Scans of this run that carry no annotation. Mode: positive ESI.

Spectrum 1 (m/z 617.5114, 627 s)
```
101.0710 [49]
115.0837 [46]
139.0640 [40]
243.1148 [40]
282.2722 [38]
293.2492 [39]
309.9464 [42]
312.2993 [40]
377.1580 [43]
393.9645 [42]
404.3346 [40]
429.4070 [39]
455.9846 [51]
477.9851 [81]
502.3049 [38]
540.0015 [100]
558.0182 [45]
615.5739 [98]
```

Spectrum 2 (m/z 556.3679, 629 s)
```
100.1120 [54]
111.0403 [52]
132.0995 [55]
175.1460 [61]
189.0636 [48]
192.1867 [48]
219.0858 [55]
235.1227 [62]
311.6778 [52]
332.1770 [48]
371.1633 [50]
389.0366 [51]
485.7100 [50]
490.7394 [65]
499.4398 [58]
535.8383 [50]
542.5500 [58]
553.3843 [100]
```

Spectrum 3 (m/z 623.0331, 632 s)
```
264.2679 [38]
265.2728 [20]
267.9326 [15]
274.9280 [12]
291.9407 [11]
331.9576 [15]
354.9345 [14]
395.9634 [19]
455.9884 [22]
475.9940 [41]
477.9958 [25]
540.0049 [100]
541.0038 [22]
558.0157 [26]
559.0146 [12]
580.3641 [13]
619.3608 [18]
623.0317 [82]
```

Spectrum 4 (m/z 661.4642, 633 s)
```
77.0317 [12]
181.0466 [12]
239.2362 [13]
264.2654 [12]
371.2488 [11]
383.2461 [13]
403.7327 [12]
448.3647 [11]
467.3716 [18]
468.3624 [15]
489.3540 [34]
490.3496 [17]
495.2628 [16]
523.4663 [22]
524.4881 [12]
573.3524 [11]
659.4293 [16]
661.4636 [100]
```

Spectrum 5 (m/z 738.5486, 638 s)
```
98.9776 [5]
120.9642 [15]
164.0057 [6]
184.0720 [34]
185.9932 [5]
215.1581 [5]
439.7013 [6]
478.8568 [5]
570.2711 [5]
577.5128 [5]
592.5253 [5]
599.0078 [5]
599.5012 [8]
648.4668 [5]
735.4727 [7]
736.4455 [6]
736.4805 [5]
738.5469 [100]
```

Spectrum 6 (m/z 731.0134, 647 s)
```
87.0430 [25]
145.0850 [17]
157.1210 [53]
175.1309 [14]
184.0728 [100]
206.1371 [24]
352.2512 [14]
430.9176 [15]
457.2011 [16]
461.2140 [14]
565.4781 [16]
591.5295 [15]
633.5867 [18]
659.6068 [15]
686.4202 [18]
687.4352 [17]
716.9468 [15]
727.7607 [15]
```

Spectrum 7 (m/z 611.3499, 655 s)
```
219.2068 [11]
282.2798 [12]
292.1716 [13]
307.3208 [12]
313.1795 [100]
314.1823 [21]
315.1660 [15]
372.1642 [11]
415.2528 [13]
444.0598 [13]
452.9301 [12]
483.1951 [12]
501.2460 [12]
553.3847 [23]
553.4374 [12]
554.3904 [40]
609.3329 [34]
609.3749 [14]
```

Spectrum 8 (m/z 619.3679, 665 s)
```
110.1081 [29]
248.9805 [27]
264.2673 [29]
266.9243 [32]
289.9380 [27]
291.2141 [22]
349.9634 [24]
393.9677 [29]
429.8239 [22]
456.0042 [28]
475.9969 [34]
477.9886 [55]
485.3604 [25]
515.2055 [26]
517.4821 [24]
540.0063 [88]
558.0212 [45]
619.3623 [100]
```

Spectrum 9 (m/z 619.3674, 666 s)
```
207.9875 [29]
247.9904 [29]
250.9072 [33]
255.2460 [32]
264.2690 [60]
292.9504 [28]
331.9513 [30]
351.9613 [45]
373.9664 [46]
393.9781 [40]
413.9690 [29]
455.9774 [46]
475.9902 [31]
521.3970 [29]
540.0070 [100]
558.0613 [45]
616.5657 [66]
619.3674 [77]
```

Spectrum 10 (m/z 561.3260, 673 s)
```
80.9431 [15]
123.9385 [14]
183.0528 [13]
183.1793 [13]
184.8890 [21]
208.8947 [13]
251.0491 [13]
282.2793 [23]
307.1087 [14]
309.3241 [13]
310.3057 [22]
343.3242 [12]
455.3157 [13]
515.3238 [29]
516.3240 [12]
559.3809 [71]
559.5198 [66]
561.3275 [100]
```

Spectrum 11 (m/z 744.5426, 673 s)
```
87.0418 [16]
109.1072 [21]
121.1066 [18]
122.1018 [20]
164.0067 [17]
273.2101 [17]
285.2343 [16]
322.1714 [16]
419.2369 [26]
425.2416 [15]
462.7692 [18]
533.3413 [15]
605.5457 [20]
637.2181 [18]
684.5228 [24]
701.4158 [23]
702.2203 [16]
744.5383 [100]
```

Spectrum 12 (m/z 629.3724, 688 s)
```
87.0417 [14]
138.9073 [11]
184.8862 [10]
213.1163 [11]
218.0167 [13]
226.9532 [9]
265.1769 [10]
280.2337 [10]
291.8560 [10]
295.1219 [10]
366.0197 [11]
373.0510 [10]
436.9715 [10]
438.3689 [12]
447.2875 [9]
483.2392 [10]
575.0145 [10]
629.3734 [100]
```

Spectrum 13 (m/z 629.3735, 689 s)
```
208.8890 [8]
271.1114 [5]
320.8634 [6]
327.0138 [5]
329.1093 [5]
344.9433 [6]
358.2988 [6]
371.1494 [6]
374.2387 [5]
379.3438 [5]
412.1806 [7]
440.2359 [5]
545.3636 [5]
553.3320 [5]
557.3907 [6]
561.1328 [5]
626.6245 [5]
629.3729 [100]
```

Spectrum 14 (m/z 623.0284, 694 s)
```
119.0846 [18]
123.9935 [17]
227.9841 [27]
264.2675 [21]
290.9235 [16]
414.0057 [19]
415.9734 [27]
440.1971 [16]
455.9904 [20]
475.9933 [19]
477.9888 [28]
540.0000 [100]
542.0228 [18]
551.3282 [28]
558.0146 [29]
619.3632 [27]
621.3590 [22]
623.0284 [61]
```

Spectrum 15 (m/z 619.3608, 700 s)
```
153.9039 [29]
186.9672 [30]
206.9760 [34]
264.2648 [45]
265.2729 [38]
282.2795 [41]
290.9235 [27]
331.9519 [38]
370.9560 [32]
393.9666 [31]
450.1743 [27]
455.9887 [41]
517.2816 [26]
540.0084 [77]
546.3621 [28]
558.0164 [56]
573.3489 [57]
619.3629 [100]
```

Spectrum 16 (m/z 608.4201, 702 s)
```
95.0851 [6]
160.8371 [7]
234.1765 [6]
242.2919 [7]
264.2715 [8]
280.2506 [6]
295.8979 [6]
300.3566 [7]
309.2761 [7]
324.2910 [7]
324.3698 [8]
354.3362 [6]
358.2499 [7]
403.8846 [8]
476.3034 [8]
605.3851 [10]
606.3849 [9]
608.4200 [100]
```

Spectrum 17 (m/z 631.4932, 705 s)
```
90.9744 [15]
226.9514 [19]
252.2694 [14]
283.2634 [15]
353.0386 [13]
363.9384 [12]
418.2480 [25]
419.2570 [18]
460.9745 [12]
462.9742 [12]
474.3106 [65]
475.3154 [48]
476.3177 [19]
530.3771 [100]
530.4896 [13]
531.3810 [28]
586.4417 [52]
629.6016 [13]
```

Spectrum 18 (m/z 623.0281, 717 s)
```
87.0433 [26]
103.0087 [23]
175.0380 [27]
261.1642 [30]
264.2690 [48]
311.3126 [26]
331.9485 [24]
351.0215 [25]
353.9516 [23]
413.9756 [38]
477.9884 [72]
480.3663 [26]
540.0083 [94]
558.0117 [27]
562.3599 [23]
619.3583 [43]
620.3622 [28]
623.0253 [100]
```

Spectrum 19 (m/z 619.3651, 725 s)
```
126.0987 [26]
204.9623 [24]
224.9687 [27]
239.0962 [24]
287.9361 [27]
290.9258 [27]
306.2552 [25]
351.7581 [26]
351.9595 [45]
395.9686 [25]
413.9714 [24]
415.9769 [28]
455.9964 [38]
477.9858 [40]
497.2260 [26]
540.0143 [95]
557.9997 [41]
619.3617 [100]
```

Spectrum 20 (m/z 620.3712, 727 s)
```
226.9958 [38]
283.1605 [33]
332.0230 [29]
353.9553 [32]
394.9622 [30]
402.8912 [33]
455.9757 [41]
477.9883 [34]
540.0068 [100]
541.0153 [37]
547.0631 [32]
553.8165 [31]
554.1580 [31]
558.0070 [44]
573.3544 [56]
589.3864 [35]
618.4443 [33]
620.3715 [95]
```

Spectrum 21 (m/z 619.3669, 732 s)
```
127.9880 [23]
184.8893 [19]
185.0812 [25]
206.9658 [20]
248.9781 [25]
291.9380 [22]
328.2842 [19]
350.9544 [21]
380.6695 [20]
413.9738 [19]
455.9860 [43]
477.9854 [43]
528.3572 [20]
540.0125 [39]
558.0131 [22]
573.3565 [38]
617.5960 [21]
619.3662 [100]
```

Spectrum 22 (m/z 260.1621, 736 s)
```
104.0468 [12]
118.0627 [7]
119.0866 [8]
130.0622 [14]
132.0400 [7]
133.0577 [8]
146.0568 [22]
147.0660 [43]
148.0711 [14]
156.0744 [7]
169.0825 [6]
175.0616 [100]
176.0863 [7]
185.1018 [7]
187.0542 [7]
188.0679 [14]
246.1273 [7]
260.1615 [47]
```

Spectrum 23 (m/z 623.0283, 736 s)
```
125.0536 [22]
156.9872 [24]
230.9740 [23]
265.9857 [25]
268.9931 [23]
331.9498 [37]
354.9372 [23]
414.9599 [26]
424.3792 [23]
455.7549 [24]
475.9844 [31]
477.9867 [50]
540.0024 [69]
541.0056 [29]
558.0145 [24]
619.3672 [27]
620.3766 [27]
623.0280 [100]
```

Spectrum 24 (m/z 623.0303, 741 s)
```
90.9744 [24]
167.9966 [23]
188.9766 [23]
247.0647 [26]
250.9136 [22]
267.9486 [22]
351.9591 [23]
393.9582 [22]
428.0046 [27]
455.9926 [27]
477.9951 [23]
501.7183 [22]
540.0007 [50]
541.0153 [31]
558.0210 [31]
619.3690 [31]
620.3613 [44]
623.0281 [100]
```

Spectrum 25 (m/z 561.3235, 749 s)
```
125.0182 [17]
156.9848 [15]
167.0261 [15]
197.9730 [17]
200.8673 [15]
217.0806 [13]
220.9551 [13]
290.1357 [13]
309.0301 [13]
373.1189 [13]
399.2262 [13]
407.3460 [15]
457.2758 [13]
515.3201 [23]
516.4053 [14]
559.3867 [45]
559.5117 [33]
561.3229 [100]
```

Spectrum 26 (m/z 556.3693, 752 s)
```
87.0427 [58]
90.9745 [54]
129.0606 [53]
133.1096 [100]
163.0785 [80]
221.1393 [52]
226.9444 [61]
238.1050 [72]
265.1966 [52]
272.2779 [60]
274.2693 [73]
293.0767 [50]
315.0149 [70]
326.3024 [53]
389.0694 [52]
424.1766 [53]
527.2652 [54]
554.8452 [67]
```

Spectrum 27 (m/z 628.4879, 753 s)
```
158.9540 [8]
218.9126 [8]
250.9732 [9]
258.9785 [9]
264.2667 [8]
347.2837 [8]
351.3036 [8]
355.0657 [8]
362.1731 [10]
526.5479 [8]
558.1972 [11]
560.4992 [100]
561.5034 [59]
562.5062 [22]
565.0093 [8]
585.3998 [10]
624.6107 [13]
626.3496 [8]
```

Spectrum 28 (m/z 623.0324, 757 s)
```
121.0977 [18]
148.9582 [18]
227.9904 [29]
245.1342 [18]
264.2627 [32]
355.1556 [20]
395.9609 [19]
454.2764 [19]
477.9869 [27]
499.2008 [20]
540.0046 [81]
540.8068 [18]
541.0117 [25]
558.0142 [27]
599.1490 [27]
619.3684 [28]
620.3735 [58]
623.0273 [100]
```

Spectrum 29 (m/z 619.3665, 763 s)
```
110.0809 [28]
140.0433 [24]
292.9498 [26]
299.7013 [24]
343.2311 [25]
393.9662 [38]
409.1418 [33]
451.0064 [29]
455.9837 [28]
477.9822 [54]
537.3928 [26]
540.0010 [52]
557.8207 [26]
558.0115 [32]
560.5161 [24]
566.0532 [24]
573.3739 [38]
619.3618 [100]
```

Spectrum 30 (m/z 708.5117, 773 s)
```
495.2666 [50]
496.2690 [19]
497.2753 [11]
551.3312 [100]
551.3972 [9]
552.3284 [32]
552.4361 [9]
553.3209 [11]
601.6146 [8]
607.3918 [79]
608.3955 [37]
609.3975 [8]
663.4535 [74]
663.5298 [8]
664.4544 [43]
665.4565 [16]
705.4343 [9]
705.4935 [9]
```

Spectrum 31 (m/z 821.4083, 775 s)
```
115.0758 [8]
156.1393 [10]
159.0892 [9]
162.9918 [7]
164.0085 [9]
177.1117 [8]
184.0841 [8]
229.1443 [9]
233.1731 [7]
399.2943 [8]
505.7061 [9]
552.3273 [8]
621.0865 [7]
663.4603 [7]
685.4326 [100]
685.5566 [15]
686.4383 [59]
687.4338 [23]
```

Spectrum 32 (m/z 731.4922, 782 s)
```
661.5960 [4]
685.4297 [11]
686.4390 [100]
687.4414 [69]
688.4460 [19]
689.4423 [8]
```

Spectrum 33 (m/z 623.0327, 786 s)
```
216.9278 [40]
232.1699 [31]
264.2675 [55]
265.2672 [34]
274.9214 [48]
326.2411 [32]
353.9544 [51]
365.1797 [34]
372.9705 [31]
393.9792 [42]
411.9785 [51]
415.9753 [31]
477.9871 [73]
540.0065 [100]
558.0165 [65]
619.3576 [56]
620.3681 [74]
623.0359 [81]
```

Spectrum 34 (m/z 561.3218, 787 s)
```
107.9666 [15]
123.9385 [13]
133.0842 [11]
158.9617 [15]
184.9890 [12]
217.0784 [13]
282.2856 [13]
337.2661 [10]
358.9423 [12]
359.1985 [12]
392.1376 [13]
478.9402 [10]
515.3247 [12]
527.4885 [12]
536.3923 [11]
559.3906 [28]
559.5190 [38]
561.3226 [100]
```

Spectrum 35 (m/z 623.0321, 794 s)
```
87.0474 [21]
109.9937 [17]
125.9932 [17]
155.0066 [16]
226.8576 [19]
252.2655 [19]
264.8535 [17]
302.7973 [18]
355.9809 [26]
393.9750 [26]
413.9690 [30]
415.9737 [20]
477.9886 [57]
494.2882 [20]
540.0074 [65]
541.0098 [27]
558.0052 [30]
623.0312 [100]
```

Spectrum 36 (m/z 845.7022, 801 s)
```
87.0454 [12]
184.0727 [100]
186.0692 [14]
226.9530 [15]
227.0699 [14]
326.8838 [11]
339.1778 [12]
350.8418 [14]
368.8430 [13]
414.8601 [13]
468.7792 [11]
569.5737 [13]
575.5004 [12]
662.6397 [12]
663.1026 [12]
704.6078 [11]
763.5294 [13]
808.1453 [12]
```

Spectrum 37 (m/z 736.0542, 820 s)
```
98.9935 [12]
115.0373 [13]
131.0019 [13]
227.0099 [11]
345.9032 [12]
382.7346 [14]
415.2771 [14]
437.0500 [15]
488.7781 [15]
507.1201 [11]
531.8159 [11]
539.9934 [12]
549.8124 [12]
587.0699 [14]
596.3300 [13]
622.0327 [14]
644.0144 [100]
645.0093 [33]
```

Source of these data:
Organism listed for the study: Homo sapiens
Mass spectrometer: maXis
Preparation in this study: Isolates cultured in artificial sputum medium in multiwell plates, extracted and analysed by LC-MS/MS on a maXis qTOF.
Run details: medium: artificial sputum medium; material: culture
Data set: CF Strains ASM Media
Accession: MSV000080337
